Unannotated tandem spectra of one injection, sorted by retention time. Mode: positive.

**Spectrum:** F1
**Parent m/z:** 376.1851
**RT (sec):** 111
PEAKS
312.1902 ... 100
239.1415 ... 40
229.1521 ... 34
294.1838 ... 27
181.0948 ... 26
153.1041 ... 19
70.0641 ... 19
84.0423 ... 18
263.1007 ... 17
193.1331 ... 16

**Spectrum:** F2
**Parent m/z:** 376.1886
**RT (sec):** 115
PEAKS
312.1936 ... 100
239.1394 ... 95
153.1024 ... 82
229.1558 ... 71
181.1000 ... 54
294.1761 ... 37
230.1592 ... 29
110.0676 ... 21
240.1400 ... 20
245.0937 ... 18

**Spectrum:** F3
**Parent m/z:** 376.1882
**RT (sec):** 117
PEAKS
312.1942 ... 100
233.1283 ... 39
229.1541 ... 38
267.1322 ... 28
153.0996 ... 23
155.0841 ... 22
239.1386 ... 19
294.1856 ... 19
313.1952 ... 19
220.1419 ... 18

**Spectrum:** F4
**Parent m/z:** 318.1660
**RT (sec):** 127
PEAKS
300.1713 ... 100
244.1670 ... 43
153.1016 ... 32
227.1223 ... 30
203.1167 ... 25
147.1110 ... 24
301.1696 ... 24
160.0778 ... 24
84.0787 ... 23
255.1115 ... 21

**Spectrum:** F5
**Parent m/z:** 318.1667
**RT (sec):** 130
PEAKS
300.1706 ... 100
227.1239 ... 43
217.1312 ... 42
301.1733 ... 27
255.1130 ... 25
244.1721 ... 24
120.0819 ... 22
147.1165 ... 17
125.0726 ... 16
129.1018 ... 14

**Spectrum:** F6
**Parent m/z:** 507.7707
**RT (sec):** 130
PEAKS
217.1173 ... 100
314.1728 ... 92
474.2046 ... 46
345.1664 ... 36
266.1266 ... 35
110.0726 ... 33
70.0647 ... 29
363.1737 ... 29
159.0926 ... 19
473.2269 ... 17

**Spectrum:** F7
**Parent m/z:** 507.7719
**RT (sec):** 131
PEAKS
217.1180 ... 100
474.2048 ... 58
314.1710 ... 57
191.0827 ... 46
266.1287 ... 38
346.1528 ... 36
363.1767 ... 31
345.1664 ... 30
235.1187 ... 25
110.0721 ... 24

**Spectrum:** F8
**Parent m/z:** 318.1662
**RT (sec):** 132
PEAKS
300.1697 ... 100
227.1193 ... 47
244.1662 ... 30
120.0831 ... 24
70.0668 ... 22
147.1122 ... 21
153.0995 ... 19
181.0972 ... 19
301.1701 ... 18
255.1165 ... 15

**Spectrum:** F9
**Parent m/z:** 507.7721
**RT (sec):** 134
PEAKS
217.1194 ... 100
314.1705 ... 86
474.2107 ... 37
363.1793 ... 33
266.1255 ... 31
346.1549 ... 22
191.0847 ... 21
110.0725 ... 21
237.1165 ... 20
345.1654 ... 20

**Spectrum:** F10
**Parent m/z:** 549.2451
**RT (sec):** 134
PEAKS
244.1297 ... 100
241.0832 ... 20
147.0762 ... 19
209.0909 ... 15
211.1454 ... 12
338.1060 ... 12
258.1171 ... 10
130.0669 ... 10
279.1430 ... 9
431.1990 ... 9

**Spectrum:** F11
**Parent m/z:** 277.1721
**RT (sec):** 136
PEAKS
211.1457 ... 100
183.1509 ... 64
70.0675 ... 46
86.0965 ... 40
98.0617 ... 31
147.0803 ... 30
130.0544 ... 27
244.1240 ... 26
264.2065 ... 25
84.0444 ... 24

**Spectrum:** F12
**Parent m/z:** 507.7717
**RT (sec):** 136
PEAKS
314.1725 ... 100
217.1183 ... 83
363.1754 ... 36
266.1237 ... 32
208.1102 ... 32
474.2107 ... 31
191.0825 ... 28
110.0739 ... 23
237.1106 ... 20
155.0914 ... 20

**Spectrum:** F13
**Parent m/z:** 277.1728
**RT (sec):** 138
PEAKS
183.1487 ... 100
169.1355 ... 64
211.1457 ... 61
70.0644 ... 48
147.0765 ... 35
130.0511 ... 34
84.0436 ... 32
86.0999 ... 30
227.1031 ... 28
244.1274 ... 24

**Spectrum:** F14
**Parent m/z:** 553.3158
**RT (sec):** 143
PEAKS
229.1563 ... 100
230.1177 ... 69
244.1305 ... 67
211.1436 ... 37
212.1043 ... 29
245.1222 ... 27
183.1508 ... 24
147.0754 ... 22
553.3193 ... 21
167.0799 ... 17

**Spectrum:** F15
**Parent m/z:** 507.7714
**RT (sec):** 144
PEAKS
217.1185 ... 100
314.1709 ... 53
345.1655 ... 51
266.1324 ... 38
346.1532 ... 33
255.1051 ... 32
199.1051 ... 30
446.2175 ... 28
218.1298 ... 28
363.1734 ... 28

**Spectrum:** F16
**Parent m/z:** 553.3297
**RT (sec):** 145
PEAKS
229.1551 ... 100
244.1250 ... 37
212.1071 ... 31
325.1904 ... 30
553.3350 ... 23
309.1483 ... 23
440.2431 ... 21
211.1419 ... 20
183.1456 ... 18
230.1195 ... 18

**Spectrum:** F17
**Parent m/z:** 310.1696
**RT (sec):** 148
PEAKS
244.1663 ... 100
217.1328 ... 70
147.1137 ... 56
120.0805 ... 56
300.1742 ... 25
104.0503 ... 24
130.0864 ... 22
226.1535 ... 16
70.0666 ... 15
218.1375 ... 15

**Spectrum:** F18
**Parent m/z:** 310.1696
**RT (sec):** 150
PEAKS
244.1681 ... 100
147.1123 ... 33
130.0873 ... 22
120.0815 ... 21
300.1695 ... 19
245.1669 ... 16
217.1344 ... 14
70.0670 ... 13
104.0553 ... 11
129.1012 ... 10

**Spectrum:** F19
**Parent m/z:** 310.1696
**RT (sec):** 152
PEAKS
244.1671 ... 100
120.0807 ... 48
217.1334 ... 40
147.1116 ... 36
70.0660 ... 26
104.0535 ... 20
245.1623 ... 20
226.1630 ... 19
130.0871 ... 17
300.1691 ... 16

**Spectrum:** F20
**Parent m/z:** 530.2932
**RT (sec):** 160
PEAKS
229.1545 ... 100
383.2206 ... 43
217.1326 ... 22
155.0784 ... 22
127.0880 ... 19
286.1744 ... 12
530.2950 ... 11
338.2245 ... 9
183.1498 ... 9
70.0642 ... 9

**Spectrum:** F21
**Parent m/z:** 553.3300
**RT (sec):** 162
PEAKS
326.2109 ... 100
229.1561 ... 78
327.2101 ... 12
266.1460 ... 12
183.1116 ... 12
102.0542 ... 12
200.1332 ... 11
185.0613 ... 11
115.0853 ... 9
309.0858 ... 9

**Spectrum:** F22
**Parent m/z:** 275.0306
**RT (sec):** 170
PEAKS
275.0329 ... 100
155.9964 ... 13
137.0046 ... 12
258.1439 ... 11
230.0460 ... 11
247.9978 ... 10
260.0128 ... 10
122.0104 ... 9
123.0192 ... 9
232.0127 ... 9

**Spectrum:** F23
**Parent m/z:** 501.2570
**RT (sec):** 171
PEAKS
230.1151 ... 100
229.1007 ... 46
217.1331 ... 33
337.2217 ... 33
155.0844 ... 27
183.1452 ... 25
184.0776 ... 19
261.1222 ... 18
233.1329 ... 18
399.2089 ... 17

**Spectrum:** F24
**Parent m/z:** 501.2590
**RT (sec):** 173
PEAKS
230.1146 ... 100
155.0824 ... 44
183.1505 ... 37
233.1297 ... 26
337.2244 ... 23
136.0755 ... 20
217.1343 ... 16
261.1271 ... 16
213.0903 ... 15
70.0655 ... 15

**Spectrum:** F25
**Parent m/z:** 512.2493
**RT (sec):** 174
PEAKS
136.0761 ... 100
217.1319 ... 80
359.2068 ... 28
337.2261 ... 26
230.1159 ... 25
233.1251 ... 23
183.1500 ... 22
261.1191 ... 21
269.1597 ... 20
155.0801 ... 17

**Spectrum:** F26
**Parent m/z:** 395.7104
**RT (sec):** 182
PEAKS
217.1326 ... 100
245.1318 ... 89
136.0737 ... 41
155.0802 ... 41
233.1268 ... 30
70.0657 ... 29
302.1465 ... 22
137.0775 ... 21
229.1544 ... 21
246.1354 ... 18

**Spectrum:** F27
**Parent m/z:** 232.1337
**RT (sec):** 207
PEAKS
159.0680 ... 100
232.1363 ... 62
172.0759 ... 48
175.0593 ... 28
162.0544 ... 17
186.0902 ... 16
160.0715 ... 12
173.0785 ... 11
144.0384 ... 10
176.8895 ... 9

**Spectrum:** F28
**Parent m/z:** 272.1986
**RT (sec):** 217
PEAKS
270.1858 ... 100
159.0714 ... 82
184.0787 ... 75
172.0812 ... 52
160.0760 ... 36
185.0842 ... 34
158.0441 ... 30
175.0649 ... 26
197.1041 ... 21
210.0993 ... 21

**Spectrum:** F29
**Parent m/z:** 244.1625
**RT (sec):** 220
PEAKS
159.0682 ... 100
175.0607 ... 50
242.1463 ... 49
172.0781 ... 41
174.0528 ... 37
184.0765 ... 32
186.0862 ... 30
199.0917 ... 24
162.0568 ... 19
121.8555 ... 15

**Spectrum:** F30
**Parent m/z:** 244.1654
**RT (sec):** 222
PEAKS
159.0687 ... 100
242.1532 ... 32
172.0734 ... 31
175.0587 ... 28
174.0575 ... 11
184.0679 ... 11
121.0405 ... 11
158.0568 ... 10
146.0629 ... 10
187.0865 ... 9

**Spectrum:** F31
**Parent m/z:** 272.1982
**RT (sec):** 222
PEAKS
270.1840 ... 100
184.0757 ... 63
172.0771 ... 61
159.0664 ... 37
185.0838 ... 28
175.0610 ... 27
198.0863 ... 25
174.0574 ... 17
147.0680 ... 16
158.0568 ... 14

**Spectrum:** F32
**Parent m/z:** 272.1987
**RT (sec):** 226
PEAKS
272.2026 ... 100
184.0749 ... 41
159.0664 ... 32
172.0771 ... 27
270.1852 ... 24
186.0862 ... 15
175.0655 ... 13
185.0847 ... 12
168.0806 ... 9
228.1393 ... 9

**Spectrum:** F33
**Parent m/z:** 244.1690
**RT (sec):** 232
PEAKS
244.1695 ... 100
159.0693 ... 57
175.0627 ... 22
172.0759 ... 21
184.0739 ... 21
242.1510 ... 15
160.0714 ... 11
147.0689 ... 11
185.0810 ... 11
186.0639 ... 8

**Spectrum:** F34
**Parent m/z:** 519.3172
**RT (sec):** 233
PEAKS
260.1634 ... 100
261.1675 ... 52
258.1650 ... 15
159.0682 ... 11
468.1583 ... 6
259.1543 ... 5
272.2000 ... 5
158.0649 ... 4
158.9959 ... 4
458.8543 ... 4

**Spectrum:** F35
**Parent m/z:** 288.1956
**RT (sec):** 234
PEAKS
288.1967 ... 100
270.1843 ... 53
198.0902 ... 44
175.0624 ... 42
286.1823 ... 33
184.0753 ... 26
159.0701 ... 24
172.0736 ... 14
174.0529 ... 14
186.0779 ... 13

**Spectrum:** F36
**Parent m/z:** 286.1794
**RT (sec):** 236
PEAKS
286.1812 ... 100
159.0702 ... 68
175.0613 ... 50
184.0763 ... 50
172.0728 ... 39
162.0572 ... 35
270.1838 ... 34
186.0571 ... 30
158.0613 ... 27
185.0827 ... 22

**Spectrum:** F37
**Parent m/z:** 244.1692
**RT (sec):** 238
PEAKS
244.1699 ... 100
159.0682 ... 56
172.0754 ... 20
184.0753 ... 17
242.1533 ... 9
160.0726 ... 8
185.0835 ... 4
186.0561 ... 3
168.0782 ... 3
173.0815 ... 3

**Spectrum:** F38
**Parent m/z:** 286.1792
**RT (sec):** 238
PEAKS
286.1794 ... 100
159.0694 ... 49
175.0652 ... 37
184.0719 ... 35
172.0736 ... 31
183.0705 ... 24
226.1186 ... 23
198.0946 ... 19
199.0996 ... 16
158.0572 ... 14

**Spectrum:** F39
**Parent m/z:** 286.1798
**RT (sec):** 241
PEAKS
286.1793 ... 100
159.0683 ... 60
198.0927 ... 50
160.0754 ... 39
172.0732 ... 29
184.0705 ... 29
183.0607 ... 26
175.0603 ... 22
186.0634 ... 21
185.0803 ... 16

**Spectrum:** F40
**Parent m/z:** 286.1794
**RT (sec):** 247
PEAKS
286.1803 ... 100
198.0912 ... 92
175.0651 ... 53
159.0701 ... 48
184.0770 ... 47
172.0778 ... 30
183.0691 ... 28
186.0582 ... 28
162.0557 ... 24
188.0726 ... 22

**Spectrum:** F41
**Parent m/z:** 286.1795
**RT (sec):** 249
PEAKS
286.1810 ... 100
159.0696 ... 88
198.0917 ... 52
175.0633 ... 45
184.0748 ... 44
162.0555 ... 38
188.0713 ... 37
284.1973 ... 23
172.0735 ... 21
186.0816 ... 18

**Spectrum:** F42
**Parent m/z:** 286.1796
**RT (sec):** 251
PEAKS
286.1805 ... 100
198.0911 ... 34
175.0600 ... 29
172.0749 ... 28
184.0754 ... 27
159.0652 ... 22
185.0793 ... 19
146.0579 ... 19
174.0535 ... 16
158.0638 ... 13

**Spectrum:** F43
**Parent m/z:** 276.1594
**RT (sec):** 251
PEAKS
274.1799 ... 100
175.0620 ... 39
159.0681 ... 16
188.0703 ... 11
202.0845 ... 11
176.0640 ... 10
162.0547 ... 9
174.0547 ... 8
186.0889 ... 6
172.0735 ... 6

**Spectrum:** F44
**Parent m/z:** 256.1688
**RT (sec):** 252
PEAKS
175.0639 ... 100
186.0572 ... 71
184.0734 ... 38
172.0737 ... 31
147.0670 ... 27
188.0703 ... 25
159.0685 ... 23
146.0611 ... 19
176.0706 ... 17
234.9438 ... 13

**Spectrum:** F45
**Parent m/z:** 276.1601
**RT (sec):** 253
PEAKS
274.1815 ... 100
175.0610 ... 59
276.1624 ... 13
176.0657 ... 11
188.0687 ... 10
162.0563 ... 9
146.0626 ... 8
147.0706 ... 8
159.0667 ... 7
172.0769 ... 6

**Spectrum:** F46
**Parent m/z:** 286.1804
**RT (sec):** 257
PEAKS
286.1807 ... 100
198.0916 ... 49
159.0672 ... 48
184.0758 ... 28
175.0639 ... 27
172.0751 ... 18
186.0596 ... 16
183.0683 ... 12
188.0701 ... 10
158.0594 ... 10

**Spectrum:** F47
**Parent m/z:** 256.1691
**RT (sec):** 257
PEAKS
256.1706 ... 100
159.0685 ... 72
186.0568 ... 72
184.0771 ... 65
172.0739 ... 49
175.0617 ... 47
146.0597 ... 26
185.0813 ... 19
147.0666 ... 18
188.0661 ... 17

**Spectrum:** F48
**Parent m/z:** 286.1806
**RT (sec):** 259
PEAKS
286.1796 ... 100
198.0907 ... 47
159.0685 ... 41
184.0753 ... 41
175.0635 ... 32
183.0665 ... 14
186.0648 ... 13
172.0757 ... 12
162.0573 ... 12
158.0611 ... 10

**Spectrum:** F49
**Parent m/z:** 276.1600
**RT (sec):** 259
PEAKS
175.0623 ... 100
274.1813 ... 76
188.0705 ... 25
276.1595 ... 25
159.0678 ... 15
176.0668 ... 14
202.0816 ... 11
147.0686 ... 10
160.0730 ... 8
273.2027 ... 7

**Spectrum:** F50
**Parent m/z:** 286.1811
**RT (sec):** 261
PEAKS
286.1801 ... 100
159.0677 ... 53
198.0921 ... 46
184.0753 ... 33
175.0617 ... 23
172.0756 ... 21
162.0564 ... 18
158.0597 ... 16
185.0826 ... 12
188.0702 ... 11

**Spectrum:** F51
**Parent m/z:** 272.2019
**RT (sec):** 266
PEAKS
272.2020 ... 100
159.0684 ... 44
270.1863 ... 37
184.0759 ... 27
172.0761 ... 20
185.0815 ... 15
186.0883 ... 6
160.0720 ... 5
173.0812 ... 5
175.0628 ... 4

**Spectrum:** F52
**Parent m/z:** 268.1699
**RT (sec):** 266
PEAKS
184.0755 ... 100
185.0826 ... 42
159.0675 ... 31
172.0766 ... 20
186.0906 ... 14
198.0908 ... 13
168.0801 ... 10

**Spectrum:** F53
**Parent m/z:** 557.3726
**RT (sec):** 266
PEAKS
270.1862 ... 100
272.2058 ... 54
286.1786 ... 50
288.1979 ... 38
287.1778 ... 18
273.2058 ... 16
284.1977 ... 10
271.1861 ... 9
466.9172 ... 6
291.7519 ... 5

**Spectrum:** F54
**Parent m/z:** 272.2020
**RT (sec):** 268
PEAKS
272.2029 ... 100
159.0692 ... 47
270.1873 ... 43
184.0768 ... 27
172.0767 ... 22
185.0827 ... 14
175.0629 ... 9
160.0729 ... 8
173.0804 ... 6
186.0899 ... 5

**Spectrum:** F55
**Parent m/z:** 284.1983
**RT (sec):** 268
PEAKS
198.0918 ... 100
184.0772 ... 73
159.0690 ... 52
158.0607 ... 44
186.0565 ... 41
175.0622 ... 38
172.0763 ... 25
284.2024 ... 23
199.0952 ... 23
185.0821 ... 20

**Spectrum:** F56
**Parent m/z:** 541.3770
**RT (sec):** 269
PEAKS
270.1870 ... 100
272.2013 ... 38
271.1914 ... 20
273.2076 ... 12
286.1852 ... 6

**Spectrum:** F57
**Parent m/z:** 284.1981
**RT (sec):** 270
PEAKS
198.0918 ... 100
184.0766 ... 93
159.0684 ... 69
186.0575 ... 34
175.0615 ... 33
172.0765 ... 32
162.0536 ... 30
284.1998 ... 27
183.0670 ... 25
146.0583 ... 23

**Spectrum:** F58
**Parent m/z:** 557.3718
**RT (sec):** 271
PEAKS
272.2002 ... 100
270.1862 ... 88
286.1800 ... 75
288.1961 ... 27
287.1777 ... 14
271.1826 ... 10
289.1935 ... 9
273.2078 ... 6
295.0824 ... 4
195.0065 ... 4

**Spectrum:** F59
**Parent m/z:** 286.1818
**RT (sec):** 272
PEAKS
286.1816 ... 100
159.0679 ... 78
198.0922 ... 51
184.0748 ... 51
175.0623 ... 43
172.0765 ... 30
162.0535 ... 20
158.0598 ... 18
183.0687 ... 17
199.0960 ... 14

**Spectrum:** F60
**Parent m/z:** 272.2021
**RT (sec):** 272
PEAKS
272.2017 ... 100
270.1865 ... 42
159.0687 ... 31
184.0757 ... 24
172.0756 ... 17
185.0830 ... 15
175.0621 ... 9
186.0883 ... 6
160.0722 ... 4
173.0806 ... 3

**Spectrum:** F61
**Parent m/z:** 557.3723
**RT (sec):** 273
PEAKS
270.1852 ... 100
272.1992 ... 87
286.1805 ... 68
288.1974 ... 44
271.1888 ... 24
287.1847 ... 22
273.2085 ... 19
284.1969 ... 8
159.0682 ... 7
466.1605 ... 6

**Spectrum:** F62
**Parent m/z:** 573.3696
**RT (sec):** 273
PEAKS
286.1806 ... 100
288.1961 ... 37
287.1848 ... 22
272.1992 ... 14
289.2002 ... 13
159.0682 ... 6
299.2211 ... 5
284.2050 ... 5
172.0757 ... 3
298.2198 ... 3

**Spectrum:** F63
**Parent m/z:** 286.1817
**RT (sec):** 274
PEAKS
286.1816 ... 100
159.0687 ... 61
198.0909 ... 47
184.0749 ... 35
175.0629 ... 25
162.0565 ... 16
172.0771 ... 15
185.0797 ... 14
284.1984 ... 11
188.0715 ... 11

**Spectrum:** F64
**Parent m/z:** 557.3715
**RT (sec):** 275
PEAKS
270.1844 ... 100
272.2009 ... 63
286.1787 ... 52
288.1937 ... 33
271.1891 ... 30
273.2063 ... 8
159.0683 ... 7
287.1854 ... 6
284.1975 ... 6
285.2016 ... 5

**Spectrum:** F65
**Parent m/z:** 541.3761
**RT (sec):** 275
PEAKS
270.1850 ... 100
272.2004 ... 66
271.1894 ... 19
273.2058 ... 6

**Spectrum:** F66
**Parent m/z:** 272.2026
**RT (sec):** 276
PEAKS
272.2027 ... 100
159.0688 ... 48
270.1861 ... 47
184.0761 ... 32
172.0764 ... 23
185.0822 ... 16
160.0719 ... 6
186.0883 ... 6
173.0808 ... 6
168.0814 ... 5

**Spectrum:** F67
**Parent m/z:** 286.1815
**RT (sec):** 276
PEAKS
286.1797 ... 100
159.0671 ... 61
175.0620 ... 52
198.0913 ... 52
184.0764 ... 30
162.0558 ... 20
172.0752 ... 17
188.0700 ... 14
284.1982 ... 14
186.0654 ... 13

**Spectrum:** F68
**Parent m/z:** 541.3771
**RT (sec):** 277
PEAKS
272.2008 ... 100
270.1849 ... 81
271.1865 ... 12
273.2038 ... 9

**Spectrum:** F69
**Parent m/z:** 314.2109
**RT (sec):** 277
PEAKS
314.2074 ... 100
159.0689 ... 53
184.0727 ... 30
176.0677 ... 21
175.0592 ... 20
172.0763 ... 20
216.0990 ... 19
202.0868 ... 13
158.0638 ... 12
162.0481 ... 9

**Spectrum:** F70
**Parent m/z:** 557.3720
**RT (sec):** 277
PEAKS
272.2021 ... 100
270.1851 ... 73
286.1792 ... 63
288.1931 ... 31
271.1895 ... 11
273.2055 ... 9
287.1822 ... 8
198.0821 ... 5
274.2078 ... 4
289.2017 ... 4

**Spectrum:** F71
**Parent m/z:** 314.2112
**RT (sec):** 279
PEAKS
314.2111 ... 100
159.0692 ... 45
175.0612 ... 30
176.0668 ... 28
172.0765 ... 28
184.0771 ... 22
158.0568 ... 21
185.0806 ... 15
186.0877 ... 13
188.0719 ... 13

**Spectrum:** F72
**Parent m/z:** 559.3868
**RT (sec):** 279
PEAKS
272.1999 ... 100
288.1976 ... 47
270.1873 ... 28
289.1985 ... 19
273.2042 ... 14
271.1883 ... 13
298.2110 ... 9
87.1021 ... 6
274.2121 ... 5
286.1769 ... 5

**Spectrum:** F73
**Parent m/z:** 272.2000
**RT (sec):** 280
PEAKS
272.2002 ... 100
159.0672 ... 30
270.1848 ... 24
184.0773 ... 19
172.0756 ... 16
186.0602 ... 7
185.0847 ... 7
175.0617 ... 5
160.0756 ... 5
173.0863 ... 4

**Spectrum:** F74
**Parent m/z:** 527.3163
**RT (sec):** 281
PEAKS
381.2523 ... 100
527.3101 ... 65
211.1305 ... 57
357.1844 ... 35
187.0605 ... 28
416.8916 ... 15
358.2025 ... 12
323.0909 ... 11
481.2263 ... 11
169.0437 ... 10

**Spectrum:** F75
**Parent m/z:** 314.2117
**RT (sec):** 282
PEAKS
314.2116 ... 100
159.0687 ... 65
172.0741 ... 30
184.0756 ... 29
175.0642 ... 18
198.0915 ... 17
158.0588 ... 16
188.0691 ... 15
196.0757 ... 15
162.0563 ... 14

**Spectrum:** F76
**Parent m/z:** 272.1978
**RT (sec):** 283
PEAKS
272.1999 ... 100
270.1855 ... 46
159.0686 ... 39
185.0770 ... 23
184.0730 ... 18
175.0643 ... 15
186.0567 ... 14
172.0786 ... 9
173.0836 ... 7
160.0714 ... 7

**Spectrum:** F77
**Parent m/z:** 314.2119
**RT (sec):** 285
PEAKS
314.2116 ... 100
159.0700 ... 43
175.0629 ... 41
172.0778 ... 30
184.0758 ... 25
162.0548 ... 16
160.0722 ... 16
158.0612 ... 13
198.0902 ... 13
188.0739 ... 12

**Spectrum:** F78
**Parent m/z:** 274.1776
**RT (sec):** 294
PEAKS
272.1990 ... 100
274.1767 ... 88
175.0620 ... 65
159.0696 ... 26
146.0570 ... 18
172.0764 ... 17
186.0591 ... 13
160.0744 ... 11
174.0859 ... 10
188.0728 ... 10

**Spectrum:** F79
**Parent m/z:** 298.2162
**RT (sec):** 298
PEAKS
298.2179 ... 100
159.0682 ... 40
184.0770 ... 28
172.0760 ... 19
185.0807 ... 11
198.0927 ... 8
296.2032 ... 8
160.0708 ... 6
186.0890 ... 6
210.0920 ... 6

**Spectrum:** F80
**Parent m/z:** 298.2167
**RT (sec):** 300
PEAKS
298.2192 ... 100
159.0688 ... 58
184.0760 ... 54
185.0832 ... 24
172.0778 ... 19
173.0835 ... 11
186.0906 ... 10
160.0773 ... 8
198.0936 ... 4
296.1944 ... 4

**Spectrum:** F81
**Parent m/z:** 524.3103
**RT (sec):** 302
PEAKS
381.2644 ... 100
211.1322 ... 72
357.1909 ... 58
169.0441 ... 26
183.0983 ... 12
171.1420 ... 12
331.1443 ... 10
379.2346 ... 9
187.0524 ... 9
158.9884 ... 8

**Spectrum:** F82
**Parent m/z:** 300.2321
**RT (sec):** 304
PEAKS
300.2354 ... 100
298.2181 ... 61
159.0689 ... 43
172.0756 ... 23
184.0760 ... 22
185.0819 ... 14
173.0813 ... 9
186.0895 ... 5
160.0726 ... 5
198.0914 ... 4

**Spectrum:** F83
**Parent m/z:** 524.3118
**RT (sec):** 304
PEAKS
381.2593 ... 100
357.1863 ... 59
211.1326 ... 55
329.1556 ... 14
409.1769 ... 11
169.0481 ... 11
153.1282 ... 11
516.9792 ... 9
172.1077 ... 8
140.9952 ... 7

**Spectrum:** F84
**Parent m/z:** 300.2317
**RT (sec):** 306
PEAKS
300.2335 ... 100
298.2168 ... 46
159.0685 ... 26
172.0754 ... 20
184.0770 ... 17
185.0829 ... 10
173.0830 ... 4
186.0886 ... 3
160.0714 ... 3
168.0826 ... 2

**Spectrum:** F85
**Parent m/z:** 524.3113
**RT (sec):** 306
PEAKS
211.1292 ... 100
381.2586 ... 98
357.1910 ... 88
169.0485 ... 18
187.0583 ... 15
183.0958 ... 13
287.1259 ... 12
379.2399 ... 11
358.1871 ... 10
409.1852 ... 7

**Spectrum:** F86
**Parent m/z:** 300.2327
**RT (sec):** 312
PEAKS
300.2320 ... 100
298.2170 ... 41
159.0678 ... 28
184.0750 ... 15
172.0760 ... 14
185.0834 ... 13
186.0879 ... 4
173.0815 ... 3
198.0892 ... 3
168.0807 ... 2

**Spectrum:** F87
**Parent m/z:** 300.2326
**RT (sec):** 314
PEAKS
300.2338 ... 100
159.0690 ... 26
298.2160 ... 17
172.0764 ... 14
184.0760 ... 9
185.0840 ... 5
173.0824 ... 4
186.0891 ... 3
160.0711 ... 2
198.0849 ... 1

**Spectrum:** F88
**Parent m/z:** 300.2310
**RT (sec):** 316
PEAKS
300.2316 ... 100
298.2166 ... 26
159.0686 ... 21
172.0750 ... 20
184.0765 ... 17
185.0873 ... 9
146.0577 ... 6
187.0523 ... 5
256.1649 ... 4
173.0852 ... 4

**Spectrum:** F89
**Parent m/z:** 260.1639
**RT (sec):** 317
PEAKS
175.0616 ... 100
188.0736 ... 52
186.0622 ... 26
147.0725 ... 25
176.0686 ... 24
177.0681 ... 20
258.1535 ... 18
146.0577 ... 16
190.0895 ... 16
133.0571 ... 11

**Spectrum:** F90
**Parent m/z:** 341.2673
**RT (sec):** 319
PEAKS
159.0711 ... 100
172.0767 ... 78
184.0761 ... 66
183.0615 ... 65
186.0895 ... 63
240.1414 ... 52
198.0939 ... 41
196.0752 ... 34
160.0750 ... 31
240.2402 ... 30

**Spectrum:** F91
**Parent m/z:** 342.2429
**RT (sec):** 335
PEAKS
342.2417 ... 100
159.0731 ... 22
175.0605 ... 20
244.1380 ... 17
172.0710 ... 16
176.0766 ... 13
340.2538 ... 13
160.0666 ... 12
184.0735 ... 12
173.0752 ... 11

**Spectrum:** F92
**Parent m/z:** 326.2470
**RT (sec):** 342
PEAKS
326.2478 ... 100
159.0693 ... 52
146.0266 ... 21
184.0703 ... 18
185.0869 ... 18
172.0658 ... 13
190.0284 ... 13
186.0914 ... 11
78.8827 ... 11
183.0633 ... 11

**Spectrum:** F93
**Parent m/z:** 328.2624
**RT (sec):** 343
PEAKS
328.2641 ... 100
326.2462 ... 35
190.0251 ... 19
159.0684 ... 18
184.0756 ... 16
172.0755 ... 15
245.1053 ... 7
175.0632 ... 5
288.1924 ... 5
226.8858 ... 5

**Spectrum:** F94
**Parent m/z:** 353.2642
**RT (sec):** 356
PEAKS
172.0745 ... 100
159.0624 ... 40
187.0872 ... 13
173.0790 ... 10
199.0962 ... 10
200.1048 ... 10
181.0942 ... 8
296.2891 ... 8
326.2388 ... 8
353.2679 ... 8

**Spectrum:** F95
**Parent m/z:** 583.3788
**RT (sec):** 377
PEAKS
583.3793 ... 100
437.3208 ... 44
385.2195 ... 32
239.1651 ... 19
267.1967 ... 10
479.3128 ... 10
183.1754 ... 10
307.1829 ... 9
171.0552 ... 8
357.1874 ... 8

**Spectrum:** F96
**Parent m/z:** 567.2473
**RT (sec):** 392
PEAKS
294.0638 ... 100
295.0680 ... 28
284.2852 ... 24
567.2531 ... 23
265.2658 ... 20
368.3379 ... 20
139.1092 ... 18
97.0998 ... 18
247.2428 ... 18
266.0687 ... 16

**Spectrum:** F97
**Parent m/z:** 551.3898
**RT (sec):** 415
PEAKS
551.3910 ... 100
239.1285 ... 17
298.3475 ... 10
295.1460 ... 9
510.4485 ... 8
215.1277 ... 8
288.1869 ... 7
286.1729 ... 7
276.2328 ... 6
467.1808 ... 6

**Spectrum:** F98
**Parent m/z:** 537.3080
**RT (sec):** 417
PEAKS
537.3080 ... 100
349.2289 ... 7
515.1383 ... 7
385.3775 ... 7
260.1686 ... 7
272.2105 ... 6
317.1037 ... 6
401.2669 ... 6
286.1938 ... 5
534.3906 ... 5

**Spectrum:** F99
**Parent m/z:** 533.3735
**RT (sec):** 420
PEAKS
223.1306 ... 100
275.1846 ... 41
219.0908 ... 35
166.0900 ... 33
286.1833 ... 31
302.1653 ... 31
531.8369 ... 31
279.1534 ... 29
296.1678 ... 26
175.0717 ... 24

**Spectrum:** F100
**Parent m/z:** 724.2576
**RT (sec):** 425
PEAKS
683.2350 ... 100
685.2351 ... 42
684.2363 ... 38
667.2045 ... 17
686.2441 ... 11
433.1151 ... 7
668.1983 ... 6
669.2000 ... 5
359.0575 ... 5
333.0253 ... 5

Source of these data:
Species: Pseudomonas aeruginosa
Mass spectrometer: microTOF LC
Sample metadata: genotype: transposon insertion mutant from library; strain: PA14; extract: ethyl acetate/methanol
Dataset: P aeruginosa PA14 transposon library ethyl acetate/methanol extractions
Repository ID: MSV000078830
